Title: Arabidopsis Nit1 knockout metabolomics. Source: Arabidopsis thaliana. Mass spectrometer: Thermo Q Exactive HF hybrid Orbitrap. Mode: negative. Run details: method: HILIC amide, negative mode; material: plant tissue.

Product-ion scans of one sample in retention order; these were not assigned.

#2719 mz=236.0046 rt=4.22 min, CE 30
61.9870 100, 142.9977 11

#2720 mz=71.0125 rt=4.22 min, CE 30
53.0019 11, 68.9969 4, 71.0126 100

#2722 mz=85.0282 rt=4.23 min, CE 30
55.0176 100, 55.8739 6, 57.0333 57, 63.4975 7, 85.0282 44

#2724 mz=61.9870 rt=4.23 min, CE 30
61.9870 100

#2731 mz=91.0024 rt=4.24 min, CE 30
56.2621 79, 59.3491 100

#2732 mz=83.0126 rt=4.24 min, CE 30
55.0176 66, 83.0126 100

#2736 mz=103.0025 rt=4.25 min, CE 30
59.0125 100, 103.0026 6

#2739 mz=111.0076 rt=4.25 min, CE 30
55.0176 29, 83.0126 100, 111.0077 19

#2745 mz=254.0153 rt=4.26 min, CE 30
61.9870 100

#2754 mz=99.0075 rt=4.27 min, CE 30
71.0125 100, 99.0075 12

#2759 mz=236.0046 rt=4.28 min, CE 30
61.9870 100, 142.9977 10

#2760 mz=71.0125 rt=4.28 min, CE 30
53.0019 12, 68.9969 4, 71.0126 100

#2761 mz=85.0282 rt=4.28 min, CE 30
52.5117 8, 55.0176 100, 57.0332 55, 71.6365 7, 78.2174 8, 78.3920 7, 85.0284 45

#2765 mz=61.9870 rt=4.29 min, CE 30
61.9870 100

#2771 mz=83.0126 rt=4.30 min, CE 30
55.0176 79, 71.0126 6, 83.0126 100

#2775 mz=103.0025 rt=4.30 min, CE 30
59.0125 100, 103.0025 5

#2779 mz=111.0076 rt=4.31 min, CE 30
55.0176 30, 83.0126 100, 111.0077 17

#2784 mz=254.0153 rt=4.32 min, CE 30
61.9870 100

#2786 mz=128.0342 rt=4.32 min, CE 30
82.0282 1, 128.0342 100

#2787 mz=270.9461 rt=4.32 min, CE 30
78.9176 100

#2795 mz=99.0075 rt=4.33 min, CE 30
71.0125 100, 99.0075 10

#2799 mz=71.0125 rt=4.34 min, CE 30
53.0020 12, 68.9970 4, 71.0125 100

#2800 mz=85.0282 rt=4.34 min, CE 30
55.0176 100, 57.0333 56, 63.9664 7, 85.0283 47

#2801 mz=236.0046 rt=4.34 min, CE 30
61.9870 100, 142.9976 11

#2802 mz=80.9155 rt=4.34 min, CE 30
80.9156 100

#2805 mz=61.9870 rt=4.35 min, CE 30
61.9870 100

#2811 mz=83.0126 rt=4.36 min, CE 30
55.0176 76, 83.0126 100

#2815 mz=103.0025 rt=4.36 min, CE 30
59.0125 100, 103.0025 6

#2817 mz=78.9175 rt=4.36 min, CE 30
78.9176 100

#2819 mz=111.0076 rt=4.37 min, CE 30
55.0176 33, 83.0126 100, 111.0076 19

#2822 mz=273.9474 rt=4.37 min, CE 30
80.9156 100

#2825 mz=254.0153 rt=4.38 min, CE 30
61.9871 100

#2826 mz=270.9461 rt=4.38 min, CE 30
78.9176 100

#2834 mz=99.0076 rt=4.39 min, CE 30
71.0125 100, 99.0076 10

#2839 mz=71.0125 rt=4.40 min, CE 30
53.0019 11, 68.9968 4, 71.0125 100

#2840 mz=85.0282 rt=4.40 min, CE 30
55.0176 100, 57.0332 49, 77.9093 6, 85.0281 36

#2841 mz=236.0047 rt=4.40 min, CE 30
61.9870 100, 142.9977 11

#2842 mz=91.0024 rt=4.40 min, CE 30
69.0086 100

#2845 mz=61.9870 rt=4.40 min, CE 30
61.9870 100

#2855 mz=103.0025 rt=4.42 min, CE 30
59.0125 100, 103.0022 4
